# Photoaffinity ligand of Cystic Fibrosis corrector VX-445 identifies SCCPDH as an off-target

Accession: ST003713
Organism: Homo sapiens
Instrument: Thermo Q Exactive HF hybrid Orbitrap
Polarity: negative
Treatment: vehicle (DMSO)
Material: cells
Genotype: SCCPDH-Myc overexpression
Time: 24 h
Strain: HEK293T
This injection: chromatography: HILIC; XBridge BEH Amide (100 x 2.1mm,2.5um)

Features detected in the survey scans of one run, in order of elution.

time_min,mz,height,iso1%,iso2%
4.41,323.107,3.0e4,-,-
4.41,487.020,2.5e4,-,-
4.41,257.826,3.3e4,-,-
4.41,301.012,2.3e4,-,-
4.42,154.868,4.5e4,-,-
4.42,154.947,3.5e4,-,-
4.42,87.973,3.3e4,-,-
4.42,222.850,2.3e4,-,-
4.42,155.865,2.3e5,-,-
4.42,265.851,4.1e4,-,-
4.42,142.972,3.8e4,-,-
4.42,846.018,3.6e4,-,-
4.42,223.839,3.5e4,-,-
4.42,156.865,3.5e4,-,-
4.42,126.880,2.4e4,-,-
4.43,338.686,8.5e4,-,-
4.43,210.931,6.3e4,-,-
4.43,197.802,6.1e4,-,-
4.43,209.004,2.9e4,-,-
4.43,302.991,2.8e4,-,-
4.43,525.303,2.9e4,-,-
4.43,449.007,2.9e4,-,-
4.44,283.817,3.6e4,-,-
4.44,342.680,1.3e5,-,-
4.44,304.707,7.7e4,-,-
4.44,172.957,4.9e4,-,-
4.44,481.013,3.2e4,-,-
4.45,144.923,2.8e4,-,-
4.45,215.876,2.3e4,-,-
4.45,132.945,9.4e4,-,-
4.45,302.710,5.8e4,-,-
4.45,160.837,5.0e4,-,-
4.45,128.996,2.9e4,-,-
4.45,340.683,1.7e5,-,-
4.45,160.847,4.7e4,-,-
4.45,140.975,3.8e4,-,-
4.45,285.814,3.6e4,-,-
4.45,89.970,2.5e4,-,-
4.45,268.901,2.3e4,-,-
4.45,382.684,2.3e4,-,-
4.46,315.833,8.9e4,-,-
4.46,267.848,3.3e4,-,-
4.46,259.823,3.3e4,-,-
4.46,837.008,3.1e4,83,-
4.46,196.028,2.6e4,-,-
4.46,195.976,2.5e4,-,-
4.46,317.830,7.0e4,-,-
4.46,344.677,6.0e4,-,-
4.46,483.009,2.3e4,-,-
4.47,94.925,2.1e5,-,-
4.47,221.842,1.9e5,-,-
4.47,166.017,1.5e5,-,-
4.47,160.845,5.6e4,-,-
4.47,157.862,5.5e4,-,-
4.47,306.704,4.5e4,-,-
4.47,163.839,2.3e5,-,-
4.47,100.933,1.1e5,-,-
4.47,191.816,6.2e4,-,-
4.47,213.879,4.5e4,-,-
4.47,381.019,3.3e4,-,-
4.47,180.859,2.8e4,-,-
4.47,379.003,2.7e4,-,-
4.47,128.996,2.5e4,-,-
4.47,212.998,2.5e4,-,-
4.48,197.802,5.9e4,-,-
4.48,210.931,5.0e4,-,-
4.48,215.032,2.8e4,-,-
4.48,308.701,2.5e4,-,-
4.48,417.000,2.4e4,-,-
4.48,197.803,6.8e4,-,-
4.48,195.805,6.4e4,-,-
4.48,177.844,4.2e4,-,-
4.48,199.799,3.4e4,-,-
4.49,162.835,5.6e4,-,-
4.49,168.835,3.3e4,-,-
4.49,211.874,3.2e4,-,-
4.49,212.927,2.3e4,-,-
4.49,172.830,5.4e4,-,-
4.49,167.836,3.2e4,-,-
4.50,174.839,8.2e4,-,-
4.50,137.873,4.4e4,-,-
4.50,223.900,3.9e4,-,-
4.50,139.870,3.5e4,-,-
4.50,261.892,4.8e4,-,-
4.50,399.009,3.8e4,-,-
4.51,134.943,4.8e4,-,-
4.51,346.056,2.5e4,-,-
4.51,301.863,2.3e4,-,-
4.51,196.811,2.3e5,-,-
4.51,253.827,1.8e5,-,-
4.51,261.813,1.5e5,-,-
4.51,203.798,1.2e5,-,-
4.51,78.959,1.2e5,-,-
4.51,260.816,6.6e4,-,-
4.51,297.869,4.5e4,-,-
4.51,334.997,4.4e4,-,-
4.51,176.836,3.8e4,-,-
4.51,117.018,3.8e4,-,-
4.51,128.891,2.9e4,-,-
4.51,268.985,2.5e4,-,-
